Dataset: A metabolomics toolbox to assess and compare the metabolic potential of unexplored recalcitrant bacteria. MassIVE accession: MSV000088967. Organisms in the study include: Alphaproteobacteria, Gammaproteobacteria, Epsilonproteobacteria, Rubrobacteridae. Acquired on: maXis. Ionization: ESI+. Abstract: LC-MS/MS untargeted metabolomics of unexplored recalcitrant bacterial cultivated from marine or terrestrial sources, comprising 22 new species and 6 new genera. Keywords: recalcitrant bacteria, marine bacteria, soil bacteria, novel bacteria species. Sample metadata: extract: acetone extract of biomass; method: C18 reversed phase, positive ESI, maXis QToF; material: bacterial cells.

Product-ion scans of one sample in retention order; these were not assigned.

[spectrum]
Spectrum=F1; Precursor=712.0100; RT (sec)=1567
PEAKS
	309.279 ... 100%
	310.283 ... 24%
	712.012 ... 4%
	69.070 ... 4%
	95.086 ... 3%
	311.285 ... 3%
	83.085 ... 3%
	265.253 ... 3%
	81.070 ... 3%
	271.151 ... 3%

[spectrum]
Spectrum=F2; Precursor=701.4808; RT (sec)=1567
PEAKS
	701.481 ... 100%
	309.279 ... 4%
	226.952 ... 2%
	283.264 ... 2%
	90.976 ... 2%
	362.927 ... 1%
	670.465 ... 1%
	310.283 ... 1%
	158.963 ... 1%
	294.940 ... 1%

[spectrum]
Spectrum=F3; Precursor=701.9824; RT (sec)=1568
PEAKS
	701.983 ... 100%
	309.279 ... 5%
	226.952 ... 2%
	90.977 ... 2%
	283.263 ... 2%
	362.927 ... 1%
	310.283 ... 1%
	700.464 ... 1%
	670.464 ... 1%

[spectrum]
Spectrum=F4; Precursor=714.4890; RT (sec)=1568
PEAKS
	714.489 ... 100%
	309.280 ... 8%
	310.283 ... 2%

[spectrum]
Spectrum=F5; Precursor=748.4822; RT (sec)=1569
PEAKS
	714.489 ... 100%
	714.991 ... 82%
	715.493 ... 38%
	715.994 ... 12%
	716.496 ... 3%

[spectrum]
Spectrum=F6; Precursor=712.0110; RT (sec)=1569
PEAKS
	309.279 ... 100%
	310.282 ... 20%
	69.070 ... 5%
	95.086 ... 4%
	712.011 ... 4%
	81.070 ... 3%
	83.085 ... 3%
	265.252 ... 3%
	271.151 ... 3%
	311.286 ... 2%

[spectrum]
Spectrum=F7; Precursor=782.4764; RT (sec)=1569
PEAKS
	714.489 ... 100%
	714.991 ... 90%
	715.492 ... 38%
	715.993 ... 14%
	716.495 ... 4%

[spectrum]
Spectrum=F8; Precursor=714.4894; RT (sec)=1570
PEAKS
	714.489 ... 100%
	309.279 ... 8%
	310.283 ... 2%

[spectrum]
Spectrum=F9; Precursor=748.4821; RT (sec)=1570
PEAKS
	714.489 ... 100%
	714.991 ... 90%
	715.492 ... 38%
	715.993 ... 15%
	716.495 ... 3%

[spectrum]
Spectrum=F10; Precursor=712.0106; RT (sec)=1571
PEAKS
	309.279 ... 100%
	310.282 ... 22%
	712.010 ... 4%
	69.069 ... 4%
	271.152 ... 4%
	83.085 ... 4%
	95.085 ... 3%
	265.252 ... 2%
	93.071 ... 2%
	311.286 ... 2%

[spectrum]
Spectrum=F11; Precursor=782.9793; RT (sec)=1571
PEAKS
	714.488 ... 100%
	714.991 ... 88%
	715.492 ... 37%
	715.994 ... 14%
	716.494 ... 3%

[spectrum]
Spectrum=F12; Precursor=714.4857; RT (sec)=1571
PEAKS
	714.489 ... 100%
	309.279 ... 8%
	310.283 ... 2%

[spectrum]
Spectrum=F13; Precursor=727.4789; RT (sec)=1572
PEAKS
	727.482 ... 100%
	692.476 ... 6%
	692.977 ... 6%
	693.478 ... 2%
	693.980 ... 1%

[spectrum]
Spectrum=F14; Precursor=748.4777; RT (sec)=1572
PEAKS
	714.489 ... 100%
	714.991 ... 83%
	715.492 ... 38%
	715.993 ... 13%
	716.495 ... 3%

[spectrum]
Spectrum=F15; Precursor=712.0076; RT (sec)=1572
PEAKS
	309.279 ... 100%
	310.282 ... 23%
	712.010 ... 6%
	83.085 ... 4%
	69.069 ... 4%
	81.070 ... 3%
	311.284 ... 3%
	709.468 ... 3%
	709.969 ... 3%
	271.152 ... 3%

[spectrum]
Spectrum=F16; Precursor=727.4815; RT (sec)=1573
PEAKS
	727.482 ... 100%
	692.977 ... 4%
	692.476 ... 4%
	693.481 ... 2%
	693.980 ... 1%

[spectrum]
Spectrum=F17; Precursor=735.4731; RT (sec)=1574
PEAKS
	701.480 ... 100%
	701.982 ... 88%
	702.484 ... 38%
	702.986 ... 12%
	309.279 ... 9%
	733.528 ... 3%
	703.488 ... 3%

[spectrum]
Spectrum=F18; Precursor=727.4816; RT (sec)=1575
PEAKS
	727.482 ... 100%
	692.475 ... 3%
	692.976 ... 3%
	693.479 ... 2%
	693.982 ... 1%

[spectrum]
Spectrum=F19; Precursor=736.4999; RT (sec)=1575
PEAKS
	736.501 ... 100%
	701.480 ... 21%
	701.982 ... 17%
	702.484 ... 9%
	309.280 ... 5%
	702.984 ... 3%
	310.283 ... 1%
	734.026 ... 1%
	734.519 ... 1%

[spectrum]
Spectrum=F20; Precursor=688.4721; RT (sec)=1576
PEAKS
	688.473 ... 100%
	309.279 ... 8%
	283.263 ... 5%

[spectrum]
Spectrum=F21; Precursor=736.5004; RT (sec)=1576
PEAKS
	736.501 ... 100%
	701.480 ... 7%
	701.982 ... 6%
	309.280 ... 6%
	702.483 ... 3%
	702.983 ... 1%
	310.282 ... 1%
	734.524 ... 1%

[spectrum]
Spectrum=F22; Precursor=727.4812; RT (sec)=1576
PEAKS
	727.482 ... 100%
	692.475 ... 2%
	692.977 ... 2%
	693.481 ... 1%

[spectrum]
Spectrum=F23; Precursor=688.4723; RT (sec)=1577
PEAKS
	688.472 ... 100%
	309.280 ... 5%
	283.264 ... 5%
	311.297 ... 4%

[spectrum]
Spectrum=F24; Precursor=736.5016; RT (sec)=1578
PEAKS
	736.502 ... 100%
	309.279 ... 6%
	310.282 ... 2%
	701.482 ... 2%
	701.983 ... 1%
	702.484 ... 1%

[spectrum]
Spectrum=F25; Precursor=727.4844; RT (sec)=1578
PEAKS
	727.483 ... 100%
	692.475 ... 1%
	692.977 ... 1%
	724.999 ... 1%
	693.482 ... 1%

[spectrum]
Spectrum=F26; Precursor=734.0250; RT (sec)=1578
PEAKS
	309.279 ... 100%
	310.282 ... 21%
	701.480 ... 9%
	734.025 ... 7%
	701.983 ... 6%
	69.069 ... 5%
	83.085 ... 4%
	95.085 ... 4%
	81.069 ... 4%
	702.483 ... 3%

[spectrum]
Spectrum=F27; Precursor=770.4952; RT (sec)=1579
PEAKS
	736.502 ... 100%
	737.004 ... 83%
	727.482 ... 40%
	737.506 ... 38%
	728.485 ... 23%
	738.007 ... 13%
	729.489 ... 6%
	226.951 ... 5%
	738.510 ... 4%
	90.977 ... 3%

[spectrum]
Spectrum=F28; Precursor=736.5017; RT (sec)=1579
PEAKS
	736.502 ... 100%
	309.279 ... 7%
	310.283 ... 2%

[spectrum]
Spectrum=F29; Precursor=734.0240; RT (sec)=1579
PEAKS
	309.279 ... 100%
	310.283 ... 23%
	734.023 ... 7%
	69.070 ... 4%
	83.086 ... 4%
	701.480 ... 4%
	81.069 ... 4%
	95.086 ... 3%
	265.253 ... 3%
	311.285 ... 2%

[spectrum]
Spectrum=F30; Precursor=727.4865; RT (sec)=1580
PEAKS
	727.482 ... 100%
	724.999 ... 2%
	725.499 ... 1%
	692.476 ... 1%
	309.279 ... 1%
	692.976 ... 1%

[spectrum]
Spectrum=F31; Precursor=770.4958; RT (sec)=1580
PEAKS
	736.501 ... 100%
	737.003 ... 86%
	737.505 ... 38%
	727.482 ... 25%
	728.485 ... 14%
	738.006 ... 14%
	738.508 ... 4%
	729.488 ... 4%
	226.952 ... 3%
	90.977 ... 3%

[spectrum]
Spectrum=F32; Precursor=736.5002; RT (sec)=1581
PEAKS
	736.501 ... 100%
	309.279 ... 8%
	310.283 ... 2%

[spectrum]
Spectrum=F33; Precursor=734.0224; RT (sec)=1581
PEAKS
	309.280 ... 100%
	310.282 ... 21%
	734.025 ... 6%
	69.070 ... 4%
	95.086 ... 4%
	83.085 ... 3%
	81.070 ... 3%
	271.152 ... 3%
	393.210 ... 2%
	311.285 ... 2%

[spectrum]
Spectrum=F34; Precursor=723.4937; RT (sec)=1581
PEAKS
	723.494 ... 100%
	309.280 ... 4%
	283.263 ... 3%
	705.501 ... 1%
	721.508 ... 1%
	310.282 ... 1%
	692.981 ... 1%

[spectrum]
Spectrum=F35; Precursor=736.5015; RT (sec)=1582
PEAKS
	736.502 ... 100%
	309.279 ... 8%
	310.283 ... 2%

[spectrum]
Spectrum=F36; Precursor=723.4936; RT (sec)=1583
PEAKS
	723.494 ... 100%
	309.279 ... 3%
	283.263 ... 3%
	284.267 ... 1%
	721.507 ... 1%
	310.281 ... 1%
	705.500 ... 1%
	706.505 ... 1%

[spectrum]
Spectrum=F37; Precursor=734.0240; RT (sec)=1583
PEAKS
	309.279 ... 100%
	310.283 ... 22%
	734.023 ... 6%
	69.069 ... 4%
	83.085 ... 4%
	81.070 ... 3%
	95.085 ... 3%
	271.151 ... 3%
	67.054 ... 3%
	311.287 ... 2%

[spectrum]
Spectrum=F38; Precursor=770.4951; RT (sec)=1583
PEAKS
	736.501 ... 100%
	737.002 ... 84%
	737.504 ... 39%
	738.005 ... 14%
	727.480 ... 13%
	728.485 ... 7%
	738.507 ... 3%

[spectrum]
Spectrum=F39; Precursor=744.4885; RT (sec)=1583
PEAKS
	744.489 ... 100%
	714.488 ... 6%
	742.503 ... 3%
	309.279 ... 2%
	714.990 ... 2%
	310.283 ... 1%
	742.027 ... 1%

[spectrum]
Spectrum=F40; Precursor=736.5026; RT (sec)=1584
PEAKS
	736.502 ... 100%
	309.279 ... 9%
	310.283 ... 3%

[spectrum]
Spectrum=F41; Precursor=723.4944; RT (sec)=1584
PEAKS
	723.495 ... 100%
	309.280 ... 3%
	283.264 ... 3%
	284.267 ... 1%
	310.284 ... 1%
	721.508 ... 1%

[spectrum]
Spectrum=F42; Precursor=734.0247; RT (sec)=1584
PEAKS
	309.279 ... 100%
	310.283 ... 25%
	734.026 ... 6%
	95.085 ... 4%
	83.085 ... 4%
	69.069 ... 4%
	81.069 ... 4%
	271.151 ... 3%
	731.483 ... 2%
	353.307 ... 2%

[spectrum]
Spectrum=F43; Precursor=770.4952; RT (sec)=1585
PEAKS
	736.502 ... 100%
	737.004 ... 81%
	737.505 ... 39%
	738.007 ... 13%
	727.483 ... 13%
	728.486 ... 7%
	738.509 ... 3%
	729.488 ... 2%

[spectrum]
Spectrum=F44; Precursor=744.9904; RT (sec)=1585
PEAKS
	744.991 ... 100%
	714.490 ... 8%
	714.991 ... 6%
	742.504 ... 3%
	309.279 ... 2%

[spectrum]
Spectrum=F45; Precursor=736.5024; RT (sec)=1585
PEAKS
	736.501 ... 100%
	309.279 ... 9%
	310.283 ... 3%

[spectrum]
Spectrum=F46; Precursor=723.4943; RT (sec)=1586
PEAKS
	723.494 ... 100%
	309.279 ... 3%
	283.263 ... 3%
	657.542 ... 1%
	284.267 ... 1%
	310.283 ... 1%
	721.511 ... 1%

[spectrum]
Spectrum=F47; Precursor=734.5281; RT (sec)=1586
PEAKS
	309.279 ... 100%
	310.283 ... 23%
	734.524 ... 5%
	69.070 ... 5%
	83.085 ... 4%
	731.983 ... 4%
	271.152 ... 3%
	81.070 ... 3%
	95.086 ... 3%
	311.286 ... 3%

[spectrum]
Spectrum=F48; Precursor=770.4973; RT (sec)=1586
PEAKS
	736.502 ... 100%
	737.004 ... 91%
	737.505 ... 41%
	727.482 ... 16%
	738.007 ... 15%
	728.485 ... 10%
	738.510 ... 3%
	729.490 ... 3%

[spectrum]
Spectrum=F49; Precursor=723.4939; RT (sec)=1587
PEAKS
	723.494 ... 100%
	283.264 ... 4%
	309.279 ... 3%
	657.540 ... 1%
	284.267 ... 1%
	310.283 ... 1%
	721.509 ... 1%

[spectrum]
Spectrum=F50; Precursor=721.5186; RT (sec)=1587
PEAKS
	283.263 ... 100%
	309.280 ... 88%
	284.267 ... 21%
	721.515 ... 16%
	310.282 ... 15%
	657.542 ... 12%
	705.497 ... 6%
	67.054 ... 5%
	95.085 ... 5%
	69.069 ... 5%

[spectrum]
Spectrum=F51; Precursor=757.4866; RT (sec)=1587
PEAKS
	723.494 ... 100%
	723.996 ... 75%
	724.497 ... 35%
	724.998 ... 12%
	725.498 ... 5%
	309.278 ... 3%
	755.542 ... 2%

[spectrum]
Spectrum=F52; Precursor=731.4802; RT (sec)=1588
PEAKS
	309.279 ... 100%
	731.481 ... 36%
	729.489 ... 23%
	310.282 ... 18%
	69.069 ... 5%
	83.085 ... 4%
	81.069 ... 4%
	95.086 ... 4%
	67.054 ... 3%
	97.101 ... 3%

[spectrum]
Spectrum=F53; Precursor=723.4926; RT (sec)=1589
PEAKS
	723.494 ... 100%
	283.263 ... 4%
	309.279 ... 4%
	657.542 ... 3%
	284.266 ... 1%
	310.283 ... 1%
	658.544 ... 1%
	721.505 ... 1%

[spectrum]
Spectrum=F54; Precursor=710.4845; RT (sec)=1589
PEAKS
	710.485 ... 100%
	309.279 ... 9%
	283.264 ... 6%
	708.494 ... 4%
	311.294 ... 3%

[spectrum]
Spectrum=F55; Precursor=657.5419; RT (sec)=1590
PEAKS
	657.542 ... 100%
	655.963 ... 7%
	655.457 ... 5%

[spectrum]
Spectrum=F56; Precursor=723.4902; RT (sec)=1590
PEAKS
	723.494 ... 100%
	657.542 ... 5%
	283.264 ... 3%
	309.279 ... 3%
	658.546 ... 2%
	284.268 ... 1%
	310.282 ... 1%
	721.510 ... 1%
	90.977 ... 1%

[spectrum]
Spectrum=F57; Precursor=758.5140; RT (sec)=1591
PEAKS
	758.515 ... 100%
	723.495 ... 17%
	723.995 ... 16%
	724.497 ... 8%
	309.279 ... 5%
	725.000 ... 2%
	310.283 ... 1%
	756.542 ... 1%
	756.039 ... 1%

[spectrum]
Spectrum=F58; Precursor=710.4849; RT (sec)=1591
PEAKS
	710.486 ... 100%
	309.279 ... 6%
	283.264 ... 6%
	708.498 ... 4%
	677.467 ... 3%
	708.467 ... 3%

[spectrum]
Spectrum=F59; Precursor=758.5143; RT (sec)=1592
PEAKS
	758.515 ... 100%
	723.493 ... 7%
	309.279 ... 5%
	723.995 ... 5%
	724.496 ... 3%
	310.282 ... 1%
	724.999 ... 1%
	756.036 ... 1%
	756.538 ... 1%

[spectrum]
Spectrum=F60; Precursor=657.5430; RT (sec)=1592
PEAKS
	657.543 ... 100%
	655.457 ... 4%
	655.955 ... 3%

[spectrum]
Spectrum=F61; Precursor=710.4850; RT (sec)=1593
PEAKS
	710.486 ... 100%
	708.492 ... 6%
	283.263 ... 5%
	309.278 ... 4%
	677.470 ... 3%
	677.972 ... 3%

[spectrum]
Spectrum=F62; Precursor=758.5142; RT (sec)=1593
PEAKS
	758.515 ... 100%
	309.280 ... 6%
	723.494 ... 1%
	723.992 ... 1%
	310.283 ... 1%
	756.538 ... 1%
	756.036 ... 1%
	724.499 ... 1%

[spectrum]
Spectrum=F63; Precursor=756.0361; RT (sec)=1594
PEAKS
	309.279 ... 100%
	310.282 ... 19%
	723.495 ... 10%
	756.038 ... 9%
	723.997 ... 6%
	69.070 ... 4%
	724.495 ... 4%
	109.101 ... 3%
	83.085 ... 3%
	271.151 ... 3%

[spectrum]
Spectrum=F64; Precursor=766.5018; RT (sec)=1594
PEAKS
	766.501 ... 100%
	727.481 ... 57%
	728.484 ... 17%
	736.501 ... 12%
	737.002 ... 5%
	129.987 ... 5%
	309.277 ... 3%
	729.490 ... 2%

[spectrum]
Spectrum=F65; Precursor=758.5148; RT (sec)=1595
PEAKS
	758.514 ... 100%
	309.279 ... 8%
	310.283 ... 2%
	756.541 ... 1%

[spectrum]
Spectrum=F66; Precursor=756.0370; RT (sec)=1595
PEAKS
	309.279 ... 100%
	310.282 ... 20%
	756.036 ... 9%
	69.070 ... 5%
	95.085 ... 4%
	83.086 ... 3%
	723.496 ... 3%
	81.070 ... 3%
	349.183 ... 3%
	311.284 ... 3%

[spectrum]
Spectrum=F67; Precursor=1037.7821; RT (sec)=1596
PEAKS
	1037.781 ... 100%
	265.963 ... 2%
	755.525 ... 1%

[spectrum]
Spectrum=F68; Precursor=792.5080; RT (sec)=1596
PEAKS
	758.514 ... 100%
	759.016 ... 90%
	759.518 ... 45%
	760.020 ... 17%
	657.543 ... 8%
	760.521 ... 4%
	658.544 ... 4%
	727.482 ... 3%

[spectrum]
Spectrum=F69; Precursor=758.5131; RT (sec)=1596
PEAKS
	758.515 ... 100%
	309.279 ... 8%
	310.282 ... 2%

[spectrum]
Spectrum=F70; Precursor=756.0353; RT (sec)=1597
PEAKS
	309.279 ... 100%
	310.283 ... 20%
	756.036 ... 9%
	311.286 ... 4%
	69.070 ... 3%
	95.086 ... 3%
	81.070 ... 3%
	83.085 ... 3%
	271.151 ... 3%
	393.211 ... 2%

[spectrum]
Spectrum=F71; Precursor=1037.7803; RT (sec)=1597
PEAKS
	1037.782 ... 100%
	727.494 ... 2%
	265.963 ... 1%

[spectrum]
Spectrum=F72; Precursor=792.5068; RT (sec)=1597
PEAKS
	758.515 ... 100%
	759.016 ... 83%
	759.518 ... 43%
	760.020 ... 15%
	657.543 ... 4%
	760.523 ... 4%
	727.482 ... 3%

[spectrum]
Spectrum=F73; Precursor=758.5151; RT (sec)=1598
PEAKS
	758.515 ... 100%
	309.279 ... 7%
	310.283 ... 2%
	756.539 ... 1%

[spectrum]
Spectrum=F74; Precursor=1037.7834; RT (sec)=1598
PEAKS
	1037.783 ... 100%
	727.496 ... 1%
	728.498 ... 1%
	90.976 ... 1%

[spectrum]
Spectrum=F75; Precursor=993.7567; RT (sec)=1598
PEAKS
	993.756 ... 100%
	758.517 ... 6%
	759.017 ... 5%
	226.953 ... 2%
	759.523 ... 2%

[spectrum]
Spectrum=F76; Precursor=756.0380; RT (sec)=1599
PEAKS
	309.279 ... 100%
	310.283 ... 20%
	756.037 ... 9%
	69.069 ... 4%
	83.085 ... 4%
	311.286 ... 3%
	271.152 ... 3%
	97.101 ... 3%
	95.086 ... 2%
	81.070 ... 2%

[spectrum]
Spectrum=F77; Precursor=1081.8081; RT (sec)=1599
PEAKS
	1081.809 ... 100%
	771.523 ... 3%
	758.513 ... 2%
	759.017 ... 2%
	799.550 ... 2%
	226.952 ... 1%
	800.555 ... 1%

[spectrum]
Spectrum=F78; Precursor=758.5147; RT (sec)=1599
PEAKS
	758.515 ... 100%
	309.279 ... 8%
	310.283 ... 2%
	756.037 ... 1%

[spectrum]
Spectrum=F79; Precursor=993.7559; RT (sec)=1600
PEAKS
	993.757 ... 100%
	758.514 ... 6%
	759.016 ... 4%
	759.518 ... 2%

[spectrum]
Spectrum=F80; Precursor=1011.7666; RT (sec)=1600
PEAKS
	1011.768 ... 100%
	758.516 ... 2%
	1009.735 ... 2%
	90.977 ... 1%
	226.951 ... 1%
	727.489 ... 1%

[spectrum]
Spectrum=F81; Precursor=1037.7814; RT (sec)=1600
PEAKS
	1037.782 ... 100%
	755.528 ... 2%
	727.492 ... 1%
	226.952 ... 1%

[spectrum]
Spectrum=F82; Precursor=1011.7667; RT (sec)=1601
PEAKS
	1011.766 ... 100%
	1009.745 ... 2%
	758.513 ... 1%
	226.952 ... 1%
	90.977 ... 1%
	729.511 ... 1%
	759.012 ... 1%

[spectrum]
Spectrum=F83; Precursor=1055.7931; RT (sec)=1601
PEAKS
	1055.792 ... 100%
	771.520 ... 2%
	773.538 ... 2%
	1053.761 ... 1%
	774.539 ... 1%
	772.526 ... 1%

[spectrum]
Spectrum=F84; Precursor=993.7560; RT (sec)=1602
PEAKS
	993.757 ... 100%
	758.512 ... 7%
	759.017 ... 4%
	759.519 ... 2%
	226.951 ... 1%

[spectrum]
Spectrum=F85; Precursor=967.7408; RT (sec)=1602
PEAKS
	967.741 ... 100%
	965.723 ... 1%
	758.515 ... 1%

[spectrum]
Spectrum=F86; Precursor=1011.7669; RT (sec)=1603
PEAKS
	1011.767 ... 100%
	729.510 ... 1%
	727.494 ... 1%
	1009.749 ... 1%
	759.013 ... 1%
	226.951 ... 1%
	758.511 ... 1%
	730.513 ... 1%

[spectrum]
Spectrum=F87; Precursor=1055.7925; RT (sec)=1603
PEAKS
	1055.794 ... 100%
	773.538 ... 2%
	771.523 ... 2%
	774.540 ... 1%
	772.523 ... 1%
	1053.765 ... 1%
	845.554 ... 1%
	90.977 ... 1%

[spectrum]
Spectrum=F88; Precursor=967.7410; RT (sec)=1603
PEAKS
	967.741 ... 100%
	965.721 ... 1%
	746.008 ... 1%

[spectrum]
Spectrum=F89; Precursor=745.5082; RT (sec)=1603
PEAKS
	745.507 ... 100%
	309.278 ... 3%
	283.263 ... 3%
	743.503 ... 2%
	284.268 ... 1%
	310.282 ... 1%
	226.952 ... 1%

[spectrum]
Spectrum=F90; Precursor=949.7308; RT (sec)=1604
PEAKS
	949.730 ... 100%
	759.015 ... 2%
	745.506 ... 2%
	758.514 ... 2%
	90.976 ... 2%
	596.422 ... 1%
	226.952 ... 1%

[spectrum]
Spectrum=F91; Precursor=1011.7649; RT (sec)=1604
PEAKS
	1011.765 ... 100%
	729.509 ... 1%
	727.494 ... 1%
	801.530 ... 1%

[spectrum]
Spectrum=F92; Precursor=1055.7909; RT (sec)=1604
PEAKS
	1055.791 ... 100%
	773.536 ... 2%
	771.520 ... 1%
	774.542 ... 1%
	772.522 ... 1%
	845.557 ... 1%

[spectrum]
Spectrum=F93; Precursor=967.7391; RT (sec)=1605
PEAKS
	967.739 ... 100%
	683.468 ... 1%
	965.722 ... 1%
	685.482 ... 1%
	226.951 ... 1%

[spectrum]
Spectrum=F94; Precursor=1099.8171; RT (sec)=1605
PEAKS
	1099.816 ... 100%
	758.512 ... 2%
	817.561 ... 2%
	815.547 ... 2%
	816.549 ... 1%
	818.560 ... 1%

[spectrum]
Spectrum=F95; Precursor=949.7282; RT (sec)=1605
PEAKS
	949.729 ... 100%
	745.509 ... 2%
	759.012 ... 2%
	746.509 ... 1%

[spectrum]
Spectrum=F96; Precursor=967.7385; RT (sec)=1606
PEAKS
	967.740 ... 100%
	685.485 ... 1%

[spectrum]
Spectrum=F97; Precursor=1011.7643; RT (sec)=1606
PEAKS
	1011.766 ... 100%
	729.512 ... 1%
	727.495 ... 1%
	90.977 ... 1%
	728.497 ... 1%

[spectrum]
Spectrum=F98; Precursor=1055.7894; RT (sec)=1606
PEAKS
	1055.792 ... 100%
	773.534 ... 2%
	771.520 ... 1%
	774.537 ... 1%
	772.521 ... 1%

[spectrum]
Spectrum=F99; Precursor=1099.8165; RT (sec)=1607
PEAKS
	1099.818 ... 100%
	817.562 ... 4%
	815.547 ... 3%
	816.552 ... 2%
	818.566 ... 2%
	889.583 ... 1%

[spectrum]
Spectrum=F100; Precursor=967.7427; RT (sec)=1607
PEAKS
	967.742 ... 100%
	683.472 ... 1%
	685.486 ... 1%

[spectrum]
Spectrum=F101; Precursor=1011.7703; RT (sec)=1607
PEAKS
	1011.767 ... 100%
	729.513 ... 1%
	727.496 ... 1%
	1009.746 ... 1%

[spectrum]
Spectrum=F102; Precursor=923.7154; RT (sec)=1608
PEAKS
	923.715 ... 100%
	226.951 ... 2%
	921.699 ... 1%

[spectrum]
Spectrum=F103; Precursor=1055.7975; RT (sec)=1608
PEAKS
	1055.792 ... 100%
	773.538 ... 3%
	771.522 ... 2%
	774.543 ... 1%
	772.524 ... 1%
	226.951 ... 1%
	1053.778 ... 1%

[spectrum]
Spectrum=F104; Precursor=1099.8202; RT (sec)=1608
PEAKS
	1099.818 ... 100%
	815.549 ... 3%
	817.565 ... 3%
	818.562 ... 2%
	816.554 ... 2%

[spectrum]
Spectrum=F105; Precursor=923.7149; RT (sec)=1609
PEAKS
	923.714 ... 100%
	226.951 ... 1%

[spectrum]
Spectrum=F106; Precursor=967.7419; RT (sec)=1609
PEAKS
	967.740 ... 100%
	685.486 ... 1%
	683.469 ... 1%

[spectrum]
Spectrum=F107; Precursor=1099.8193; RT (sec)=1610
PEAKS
	1099.819 ... 100%
	817.564 ... 4%
	815.549 ... 4%
	816.552 ... 2%
	818.571 ... 2%

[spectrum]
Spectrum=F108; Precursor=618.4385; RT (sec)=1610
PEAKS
	618.440 ... 100%
	583.419 ... 7%
	583.921 ... 4%
	584.421 ... 3%

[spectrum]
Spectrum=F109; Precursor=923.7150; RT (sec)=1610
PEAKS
	923.713 ... 100%
	226.952 ... 1%
	641.457 ... 1%

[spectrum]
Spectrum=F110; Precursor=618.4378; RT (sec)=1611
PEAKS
	618.438 ... 100%
	583.418 ... 8%
	583.917 ... 6%

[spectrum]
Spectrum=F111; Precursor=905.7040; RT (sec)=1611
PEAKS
	905.703 ... 100%
	226.951 ... 6%
	90.976 ... 5%
	362.927 ... 4%
	430.914 ... 4%
	158.965 ... 2%

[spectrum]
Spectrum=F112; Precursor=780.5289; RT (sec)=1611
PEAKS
	780.528 ... 100%
	741.496 ... 4%
	309.279 ... 4%
	745.508 ... 3%
	746.009 ... 2%
	778.048 ... 2%
	746.512 ... 2%

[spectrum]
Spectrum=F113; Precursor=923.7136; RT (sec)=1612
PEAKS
	923.714 ... 100%
	226.952 ... 1%
	362.929 ... 1%

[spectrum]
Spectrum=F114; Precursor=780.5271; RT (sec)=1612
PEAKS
	780.527 ... 100%
	309.279 ... 5%
	741.497 ... 3%
	745.508 ... 1%
	778.052 ... 1%
	310.283 ... 1%

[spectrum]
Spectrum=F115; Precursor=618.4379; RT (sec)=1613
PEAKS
	618.438 ... 100%
	583.417 ... 8%
	583.920 ... 6%
	584.419 ... 2%

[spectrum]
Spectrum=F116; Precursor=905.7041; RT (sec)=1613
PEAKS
	905.704 ... 100%
	90.976 ... 6%
	430.915 ... 5%
	226.951 ... 4%
	362.927 ... 4%
	158.965 ... 2%

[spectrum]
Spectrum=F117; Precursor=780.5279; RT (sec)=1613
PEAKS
	780.527 ... 100%
	309.279 ... 5%
	741.495 ... 2%
	310.284 ... 1%
	778.552 ... 1%
	742.498 ... 1%

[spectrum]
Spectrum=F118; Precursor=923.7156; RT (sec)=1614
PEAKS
	923.714 ... 100%
	226.951 ... 1%
	90.977 ... 1%
	639.442 ... 1%
